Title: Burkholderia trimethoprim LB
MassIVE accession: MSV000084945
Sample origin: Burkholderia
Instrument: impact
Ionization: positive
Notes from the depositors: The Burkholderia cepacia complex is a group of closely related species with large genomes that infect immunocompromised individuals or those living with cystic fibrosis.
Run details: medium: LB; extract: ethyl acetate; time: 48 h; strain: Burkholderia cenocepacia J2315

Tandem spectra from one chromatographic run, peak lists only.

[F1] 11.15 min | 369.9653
369.967	999
90.054	38

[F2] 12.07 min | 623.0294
623.032	999
540.003	760
343.989	564
477.990	457
393.971	431
331.953	353
455.983	287
558.013	266
620.980	240

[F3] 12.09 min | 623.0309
540.006	999
623.029	885
477.989	586
393.972	535
343.987	374
331.955	340
455.985	297

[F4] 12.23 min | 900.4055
900.407	999
531.120	415
181.086	145
532.122	98
300.029	74
363.039	51
232.096	42

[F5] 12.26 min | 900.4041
900.405	999
531.118	439
181.085	166
532.122	116
363.041	76
300.028	60
533.119	51
232.096	32

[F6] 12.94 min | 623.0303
623.030	999
540.007	881
393.969	350
558.016	305
477.987	295
455.986	244

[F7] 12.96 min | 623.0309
623.031	999
540.009	697
477.986	330
558.019	309

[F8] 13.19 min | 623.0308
623.031	999
540.005	841
477.988	356
558.016	330
475.993	327
393.972	295

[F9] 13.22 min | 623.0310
623.031	999
540.006	822
477.988	513
393.972	512
475.994	325

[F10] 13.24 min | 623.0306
623.032	999
540.008	800
393.970	452
558.015	413
477.989	410

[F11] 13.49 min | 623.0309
623.030	999
540.005	827
393.970	468
477.987	386
475.991	313
413.974	311
455.989	260
289.944	226

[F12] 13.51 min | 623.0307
623.031	999
540.006	808
477.991	361
558.016	338
455.988	327
331.952	323
393.972	307

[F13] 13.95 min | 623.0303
623.030	999
540.009	661
477.988	391
393.969	289

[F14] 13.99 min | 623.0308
623.034	999
540.007	887
477.990	584
475.993	291
393.971	290

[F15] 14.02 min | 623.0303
623.029	999
540.007	621
393.972	244
477.989	242

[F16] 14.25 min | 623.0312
623.029	999
540.006	626
393.971	265

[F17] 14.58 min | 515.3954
350.257	999
231.142	434
515.394	422
350.759	382
112.028	323
223.048	282
387.241	204
295.194	194
313.206	143
131.002	134

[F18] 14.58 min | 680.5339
353.265	999
350.258	275
354.269	189
515.395	176
350.759	115
515.898	105
231.143	68
516.399	35
351.261	32

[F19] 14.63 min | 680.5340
353.266	999
350.257	334
354.269	192
515.395	170
350.760	137
515.897	108
231.142	77
516.399	39
351.261	35

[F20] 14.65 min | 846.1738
350.258	999
515.395	512
350.760	471
515.897	312
516.398	139
351.261	101
681.036	41
352.256	34
516.902	29
359.260	23

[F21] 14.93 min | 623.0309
623.032	999
540.005	698
477.994	325
393.971	274
415.972	229

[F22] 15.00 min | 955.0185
489.003	999
490.006	244
491.000	149
311.963	55

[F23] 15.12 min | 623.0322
623.029	999
540.009	716
477.989	375

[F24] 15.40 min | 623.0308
623.030	999
540.005	633
477.991	324
558.015	280
455.989	268

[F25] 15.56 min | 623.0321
623.031	999
540.006	672
393.971	357
331.952	351

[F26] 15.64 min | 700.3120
659.286	999
563.502	422
660.289	380
661.292	82
95.085	51
81.069	37
109.101	30
97.101	28
294.280	26
83.086	25

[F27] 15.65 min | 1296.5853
659.287	999
1296.588	485
660.291	330
977.936	162
977.434	137
978.438	98
661.292	63
978.936	47
1293.080	30
1293.581	27

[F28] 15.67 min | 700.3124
659.286	999
660.289	374
563.502	316
661.292	55
95.085	47
294.280	34
109.101	31
81.069	26
83.085	25
665.785	23

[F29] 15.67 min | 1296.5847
659.287	999
1296.586	475
660.290	350
977.434	174
977.934	173
978.439	99
661.292	67
978.940	49
1293.076	47
1293.579	43

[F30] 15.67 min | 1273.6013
637.305	999
1273.603	605
581.242	434
638.308	344
582.246	125
639.311	65
525.178	28
583.248	24

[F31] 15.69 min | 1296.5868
659.287	999
1296.590	444
660.290	366
977.937	183
977.437	182
978.439	93
661.294	70
1293.583	49
1293.078	46
978.942	46

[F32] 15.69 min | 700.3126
659.286	999
660.290	345
563.504	307
661.293	58
95.086	55
294.278	32
109.100	30
81.070	30
121.102	26

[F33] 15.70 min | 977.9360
977.938	999
659.287	978
660.291	335
974.929	96
975.435	79
661.293	62
974.426	44
975.935	40
659.791	21

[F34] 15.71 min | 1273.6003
637.305	999
1273.603	615
638.309	337
581.242	116
639.311	55
582.245	40

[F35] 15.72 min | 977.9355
659.287	999
977.938	858
660.291	356
661.295	84
974.929	44
975.432	23

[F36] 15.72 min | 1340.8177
563.503	999
704.522	451
564.507	382
1340.819	222
705.525	179
565.508	69
706.528	40
294.280	33

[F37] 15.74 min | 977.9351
659.287	999
977.938	862
660.291	354
661.296	69
974.927	25

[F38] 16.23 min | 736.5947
381.297	999
382.301	172
378.289	141
557.442	102
563.503	93
557.944	73
378.791	64
564.507	40
558.445	29
245.159	26

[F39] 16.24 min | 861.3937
861.394	999
531.118	307
181.085	198
363.040	108
300.030	87
532.121	76
232.096	53
533.117	43
182.088	33
313.276	30

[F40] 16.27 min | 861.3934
861.395	999
531.119	248
181.085	164
363.040	89
300.030	78
532.121	72
533.114	54
232.095	35

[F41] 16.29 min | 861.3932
861.394	999
531.120	298
181.086	171
532.122	101
363.040	101
300.029	77
232.096	53
533.117	51

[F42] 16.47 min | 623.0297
623.030	999
540.004	668
393.969	346
477.987	329
475.993	275

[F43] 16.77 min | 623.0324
623.032	999
540.006	717
393.970	366

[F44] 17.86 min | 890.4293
890.430	999
531.118	438
181.086	280
300.029	135
532.120	129
533.116	79
119.085	64
232.097	55

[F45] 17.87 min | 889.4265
889.425	999
531.118	231
181.086	112
363.041	81
532.120	76
300.029	54
119.085	43
232.097	30

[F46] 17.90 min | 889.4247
889.426	999
531.121	227
181.086	167
300.030	104
363.043	80
532.123	68
232.097	49

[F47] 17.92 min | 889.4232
889.427	999
531.120	273
181.086	125
532.123	101
363.043	71
300.033	54
232.097	46

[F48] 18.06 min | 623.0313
623.033	999
540.007	786
223.053	612
477.990	558
621.307	370
279.115	337

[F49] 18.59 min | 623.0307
623.030	999
540.006	748
393.971	390
331.955	346
455.988	312

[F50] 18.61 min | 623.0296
623.031	999
540.008	948
477.986	543
393.971	437
413.975	432

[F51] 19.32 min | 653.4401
119.085	999
653.441	132
120.089	120
91.054	30

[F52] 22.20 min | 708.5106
495.267	999
551.330	430
496.270	300
439.204	266
552.333	151
607.394	82
708.509	80
440.208	65
663.454	57
497.273	46

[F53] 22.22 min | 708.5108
495.266	999
708.511	771
663.452	525
551.330	425
496.270	262
439.204	243
664.456	228
552.333	158
607.391	151
440.207	74

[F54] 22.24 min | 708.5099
495.266	999
708.512	827
663.453	602
551.329	488
496.269	360
439.205	301
664.457	245
552.333	186
607.390	146
608.397	56

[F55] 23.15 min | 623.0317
623.031	999
540.006	647
558.015	342
331.952	305
393.970	298
475.994	273

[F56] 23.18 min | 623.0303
623.030	999
540.007	768
477.989	337
475.995	315
393.972	298

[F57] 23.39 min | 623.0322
623.028	999
540.006	784
393.971	402
477.993	398
558.013	366
475.995	333
289.943	273
413.977	249
331.955	222
415.975	193

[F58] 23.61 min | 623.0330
623.032	999
540.007	899
477.989	411
393.970	374

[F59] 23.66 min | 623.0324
623.034	999
540.004	909
393.970	586
477.991	402
475.995	388
415.977	362
